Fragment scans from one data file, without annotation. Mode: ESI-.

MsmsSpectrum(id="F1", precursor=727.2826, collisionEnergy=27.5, mz_values=[119.0492,163.0393,164.0425,203.1074,221.1178,325.0930], intensity_values=[94,100,5,6,10,10])

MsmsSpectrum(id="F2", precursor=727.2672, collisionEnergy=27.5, mz_values=[57.0332,59.0125,71.0125,72.9918,73.0282,75.0074,83.0126,85.0283,87.0074,89.0232,95.0128,99.0075,99.9246,101.0234,113.0233,116.9275,117.9275,139.0027,167.1068,249.0613,271.0250,287.0190,316.0230,317.0274,479.0829,521.0944,683.1479,727.2667], intensity_values=[4,22,25,8,4,13,3,24,5,9,6,8,9,8,18,77,5,3,4,6,5,4,10,8,5,15,5,100])

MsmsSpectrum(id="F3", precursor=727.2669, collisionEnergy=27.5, mz_values=[57.0331,59.0125,71.0125,72.9919,73.0280,75.0075,85.0282,87.0074,89.0231,95.0124,96.9588,99.0076,113.0234,115.0025,116.9277,117.0180,131.0343,133.0135,165.1277,175.0239,179.0341,183.1383,184.1413,205.0696,209.1178,227.1283,249.0609,267.0721,415.1982,459.1876,477.1976,551.2339,727.2659], intensity_values=[3,17,27,7,2,17,23,11,7,5,4,12,28,5,2,3,2,3,14,3,2,40,3,2,2,4,7,24,10,2,2,8,100])

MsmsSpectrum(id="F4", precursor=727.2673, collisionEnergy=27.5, mz_values=[55.0176,57.0332,59.0125,71.0126,72.9919,73.0281,75.0075,83.0126,85.0283,87.0074,89.0232,95.0129,96.9592,99.0076,99.9245,101.0233,113.0234,115.0028,116.9276,117.9275,119.0339,167.1070,249.0617,267.0722,316.0223,317.0295,417.1751,477.1979,521.0928,709.2629,727.2670], intensity_values=[2,4,23,28,9,3,14,2,25,5,8,4,4,10,5,10,22,2,48,3,3,4,7,3,2,2,2,2,4,2,100])

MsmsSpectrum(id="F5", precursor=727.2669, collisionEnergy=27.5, mz_values=[55.0176,57.0332,59.0126,69.0333,71.0126,72.9917,73.0282,75.0075,83.0126,85.0283,87.0075,89.0233,95.0127,99.0077,101.0234,113.0234,115.0030,117.0182,129.0181,131.0340,151.0030,161.0448,167.1073,191.0553,249.0615,267.0723,272.0319,417.1778,709.2484,727.2665], intensity_values=[2,4,22,2,38,9,8,18,5,24,9,7,4,12,12,19,2,3,2,2,2,7,5,3,9,2,4,2,2,100])

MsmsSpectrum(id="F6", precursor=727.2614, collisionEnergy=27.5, mz_values=[59.0126,71.0125,85.0283,89.0232,96.9591,101.0233,113.0232,119.0129,121.0286,147.0080,149.0235,163.0396,164.0471,165.0188,175.0030,176.0101,190.0265,191.0336,205.0501,206.0559,208.0380,221.0816,223.0608,265.0716,267.0722,295.0820,325.0927,341.1387,727.2578], intensity_values=[21,17,8,10,4,7,8,9,10,6,42,6,30,4,43,7,100,11,89,8,4,7,51,25,4,6,12,5,54])

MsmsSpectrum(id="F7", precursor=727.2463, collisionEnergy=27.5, mz_values=[59.0125,71.0125,73.0283,85.0283,89.0232,95.0129,101.0232,108.0206,109.0285,113.0232,152.0106,153.0186,187.1123,315.0721,327.2184,503.1922,547.1818,548.1847,667.3918,727.2449], intensity_values=[43,31,5,15,10,6,11,87,51,10,100,40,5,26,6,20,43,6,7,91])

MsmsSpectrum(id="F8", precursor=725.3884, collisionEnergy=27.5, mz_values=[70.0051,78.9578,80.9639,96.9684,152.9950,171.1019,209.1174,223.0007,241.0115,255.2327,256.2358,391.2256,553.2760,725.3870], intensity_values=[5,100,11,20,21,71,8,8,30,56,5,10,6,96])

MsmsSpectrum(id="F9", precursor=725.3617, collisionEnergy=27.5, mz_values=[57.0332,59.0125,61.9869,71.0126,72.9917,73.0282,75.0075,85.0283,87.0076,89.0232,95.0125,99.0076,101.0233,113.0233,119.0342,134.0364,160.0157,171.1020,175.0394,190.0264,193.0500,205.0498,209.1177,211.1337,229.1441,249.0608,267.0722,295.2284,313.2383,327.1235,327.2176,328.2219,367.1037,415.1460,475.2914,725.3605], intensity_values=[4,44,4,40,9,5,17,29,10,24,6,13,18,24,5,5,6,19,8,12,5,10,4,9,6,6,5,11,7,4,71,6,10,18,8,100])

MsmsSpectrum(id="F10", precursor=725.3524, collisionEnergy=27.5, mz_values=[52.0829,59.0125,61.9869,69.0334,71.0127,78.9580,83.0239,87.0078,89.0232,99.0080,113.0232,121.0286,125.0229,151.0029,163.0761,171.1016,178.9977,209.1179,211.1334,218.9462,227.1275,228.9116,253.0936,255.0313,271.0248,285.0406,291.1984,299.0188,300.0293,360.1656,447.2230,526.0598,593.2393], intensity_values=[5,100,9,6,9,13,8,9,12,6,10,6,6,24,5,9,20,45,48,6,10,6,9,10,8,6,10,8,12,6,7,6,30])

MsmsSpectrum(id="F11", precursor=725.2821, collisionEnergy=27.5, mz_values=[59.0125,151.0028,178.9980,227.0344,243.0299,255.0297,271.0249,272.0298,299.0209,300.0276,301.0347,725.2817], intensity_values=[4,11,6,4,13,29,66,6,4,100,42,48])

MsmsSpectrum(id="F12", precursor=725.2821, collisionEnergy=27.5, mz_values=[59.0126,107.0127,121.0283,149.0230,151.0028,163.0027,163.0755,175.0030,178.9975,189.9897,211.1332,223.1324,231.0657,259.0609,271.0239,299.0203,300.0258,312.0274,313.0356,314.0421,325.0352,373.1279,381.0982,382.1031,443.2053,523.1608,524.1663,592.2316,593.2396,594.2435,725.2795], intensity_values=[9,4,12,5,8,9,5,6,5,4,6,4,12,4,7,7,8,8,30,7,4,12,16,6,4,12,10,8,100,21,64])

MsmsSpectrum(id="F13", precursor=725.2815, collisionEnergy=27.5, mz_values=[151.0028,178.9980,227.0340,243.0295,255.0297,271.0249,272.0294,299.0201,300.0275,301.0347,725.2813], intensity_values=[12,7,4,14,35,74,6,7,100,41,52])

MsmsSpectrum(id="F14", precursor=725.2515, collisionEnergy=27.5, mz_values=[57.0332,59.0125,63.9392,69.0331,71.0126,72.9917,73.0282,75.0075,83.0128,85.0282,87.0076,89.0233,93.0331,95.0125,95.0489,96.9587,99.0076,101.0235,103.0023,113.0234,115.0024,117.0184,129.0187,163.1119,175.0246,181.1228,191.0552,225.1127,249.0594,267.0725,413.1809,475.1813,549.2193,663.2503,707.2362,725.2512], intensity_values=[3,17,1,2,19,9,4,12,2,19,9,5,2,5,2,2,10,1,2,20,3,3,2,6,1,17,2,13,8,13,5,2,8,2,3,100])

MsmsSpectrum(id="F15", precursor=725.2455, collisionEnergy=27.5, mz_values=[59.0126,71.0126,85.0283,89.0232,101.0235,113.0236,119.0128,121.0285,136.0157,147.0076,149.0237,151.0392,163.0396,164.0472,171.1017,175.0030,190.0265,191.0312,205.0502,206.0530,223.0608,311.0189,327.1252,327.2176,343.1183,357.1346,367.1035,368.1071,415.1459,533.2933,725.2428], intensity_values=[11,13,9,6,6,5,7,7,46,5,16,46,4,12,5,34,84,5,87,4,18,4,6,21,8,17,100,8,4,4,27])

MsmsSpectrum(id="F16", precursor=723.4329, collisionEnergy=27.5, mz_values=[83.0490,209.1178,210.1213,227.1285,253.0926,277.2172,278.2210], intensity_values=[5,100,6,10,8,48,4])

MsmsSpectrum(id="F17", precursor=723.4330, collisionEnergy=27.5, mz_values=[83.0491,209.1178,210.1211,227.1286,253.0927,277.2173,278.2206], intensity_values=[4,100,6,9,8,63,6])

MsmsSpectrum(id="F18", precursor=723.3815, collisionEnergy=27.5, mz_values=[57.0331,59.0126,61.9869,71.0126,72.9918,75.0076,83.0490,85.0283,87.0075,89.0231,95.0127,96.9589,99.0077,101.0233,113.0233,119.0490,134.0359,160.0157,163.1121,169.1224,171.1018,175.0388,185.1175,193.0500,201.1124,209.1179,210.1207,225.1133,227.1293,235.0822,253.0927,307.1909,325.2022,397.1348,415.1461,723.3871], intensity_values=[6,50,7,40,9,19,5,29,12,21,6,15,11,18,25,5,6,10,6,10,27,11,6,6,35,100,8,13,19,8,11,7,40,8,11,38])

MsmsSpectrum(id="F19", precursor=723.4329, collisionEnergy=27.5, mz_values=[59.0125,71.0126,183.1385,209.1178,211.1335,212.1367,227.1288,235.0823,253.0928,255.0300,271.0247,277.2173,278.2208,293.2124,294.2155,300.0276,301.0341], intensity_values=[7,5,6,88,100,5,9,5,17,4,17,48,5,50,4,18,8])

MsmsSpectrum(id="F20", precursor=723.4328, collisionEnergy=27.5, mz_values=[59.0126,71.0125,83.0490,89.0232,101.0233,209.1178,210.1211,211.1335,212.1371,227.1285,253.0927,277.2173,278.2209,293.2124], intensity_values=[8,5,6,4,4,100,6,74,5,10,16,51,4,36])

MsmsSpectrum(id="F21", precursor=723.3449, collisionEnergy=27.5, mz_values=[57.0331,59.0125,61.9870,71.0126,72.9918,73.0283,75.0074,83.0489,85.0283,87.0076,89.0231,97.0282,99.0076,101.0232,109.0647,113.0233,119.0341,125.0234,134.0365,135.0804,153.0912,160.0158,171.1017,175.0394,185.1179,193.0498,197.1179,209.1177,211.1335,289.1812,307.1914,325.2021,326.2054,397.1346,415.1459,705.3366], intensity_values=[6,61,75,51,9,9,17,6,20,12,32,6,7,30,8,23,10,8,14,6,18,19,33,23,6,11,22,63,10,15,86,100,8,36,42,17])

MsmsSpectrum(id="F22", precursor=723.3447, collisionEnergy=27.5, mz_values=[57.0332,59.0125,61.9871,71.0125,72.9918,73.0282,75.0075,83.0125,85.0282,87.0075,89.0232,95.0124,99.0076,101.0231,103.0025,113.0233,115.0025,119.0336,171.1023,193.0498,197.1177,209.1176,249.0618,267.0714,267.1964,275.1662,293.1759,293.2092,311.2220,325.2023,326.2063,397.1340,415.1465,473.2755,543.2432,561.2548], intensity_values=[12,85,100,74,24,8,41,8,57,20,30,14,30,26,7,59,7,9,21,8,14,8,17,9,29,6,27,6,14,74,6,11,20,17,6,7])

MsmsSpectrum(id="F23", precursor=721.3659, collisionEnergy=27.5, mz_values=[59.0125,61.9871,71.0126,72.9919,73.0282,85.0283,87.0075,89.0232,97.0283,99.0077,101.0233,109.0649,113.0234,119.0340,125.0234,161.0446,163.1122,165.1279,171.1018,179.0558,181.1231,183.1385,207.1023,209.1184,211.1344,225.1129,227.1283,235.0820,253.0928,291.1970,323.2227,324.2267,397.1351,398.1353,415.1461,671.3251], intensity_values=[47,10,42,5,6,9,10,34,7,6,34,5,15,11,11,7,7,8,9,6,5,31,12,6,5,13,5,13,7,34,100,9,54,5,36,6])

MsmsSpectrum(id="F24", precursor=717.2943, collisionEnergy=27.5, mz_values=[59.0125,71.0125,85.0284,113.0235,119.0493,145.0286,147.0442,159.0441,161.0601,163.0394,164.0467,165.0184,177.0547,190.0270,195.0661,205.0504,209.1182,214.0629,227.0345,229.0870,242.0577,243.0660,255.0299,257.0818,258.0895,272.1055,283.0253,284.0294,290.0797,304.0954,367.1036,531.1508,657.2701,687.2811,688.2872,717.2915], intensity_values=[14,11,7,5,56,9,5,5,7,50,6,7,8,14,6,16,6,5,6,6,7,10,15,22,12,11,36,5,18,24,18,18,16,37,8,100])

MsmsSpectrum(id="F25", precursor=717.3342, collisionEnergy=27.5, mz_values=[59.0126,71.0126,85.0283,89.0232,101.0232,119.0856,163.0757,313.1292,331.1397,332.1433], intensity_values=[45,37,9,34,5,38,16,37,100,7])

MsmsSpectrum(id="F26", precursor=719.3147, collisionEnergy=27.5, mz_values=[57.0332,59.0126,61.9871,68.9969,71.0126,72.9919,73.0282,75.0075,78.9578,80.9639,83.0127,85.0283,87.0075,89.0232,95.0127,97.0283,99.0077,101.0233,111.0077,113.0234,119.0340,139.0024,161.0445,171.1015,175.0236,209.1178,211.1339,225.0076,253.0932,293.2115,483.2736,499.2929,657.3141,675.3242,676.3282,719.3130], intensity_values=[6,54,12,4,40,11,4,20,4,5,9,33,10,22,9,3,20,18,11,38,8,6,3,3,3,5,4,3,5,8,4,7,3,22,3,100])

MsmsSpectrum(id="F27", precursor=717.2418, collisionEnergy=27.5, mz_values=[59.0126,61.9870,78.9577,223.1318,481.1176,496.1366,497.1475,511.1626,512.1660,555.1510,570.1765,571.1813,625.1938,626.1978,657.2227,717.2423], intensity_values=[36,6,5,4,6,6,11,100,14,5,72,36,13,4,27,88])

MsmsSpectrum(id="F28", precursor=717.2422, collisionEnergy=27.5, mz_values=[59.0126,61.9873,496.1395,497.1455,510.1525,511.1621,567.1878,571.1828,599.2162,600.2179,657.2209,717.2422], intensity_values=[100,4,14,6,5,9,11,6,28,7,20,70])

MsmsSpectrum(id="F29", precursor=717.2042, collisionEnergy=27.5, mz_values=[59.0125,71.0126,75.0076,85.0284,89.0232,93.0334,96.9588,101.0233,111.0440,113.0234,117.0337,119.0492,132.0207,133.0285,134.0365,135.0440,137.0234,145.0287,155.0340,160.0158,161.0237,163.0393,173.0449,175.0393,177.0548,179.0555,193.0500,233.0664,319.0824,323.0780,337.0929,338.0960,501.1400,541.1567,657.1840,717.2029], intensity_values=[64,19,5,6,20,32,6,9,7,8,11,100,8,5,19,5,19,37,8,38,19,62,58,51,8,8,17,18,61,6,56,5,30,21,16,36])

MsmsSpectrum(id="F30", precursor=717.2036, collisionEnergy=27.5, mz_values=[59.0125,71.0125,79.9560,80.9640,89.0232,93.0333,111.0442,117.0335,119.0492,132.0205,134.0363,137.0235,145.0286,155.0341,160.0157,161.0238,162.0312,163.0392,173.0449,175.0393,177.0550,179.0342,193.0500,215.0556,319.0819,337.0927,501.1403,502.1458,511.1822,657.1825,685.1966,717.2026], intensity_values=[88,9,6,4,6,26,5,5,100,7,8,21,24,15,31,5,7,77,23,32,7,8,7,49,24,22,57,6,4,15,5,25])

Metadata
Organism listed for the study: Albizia julibrissin
Instrument: Q Exactive
Data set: Reference metabolome of Albizia julibrissin, several tissues, redundant spectra removed
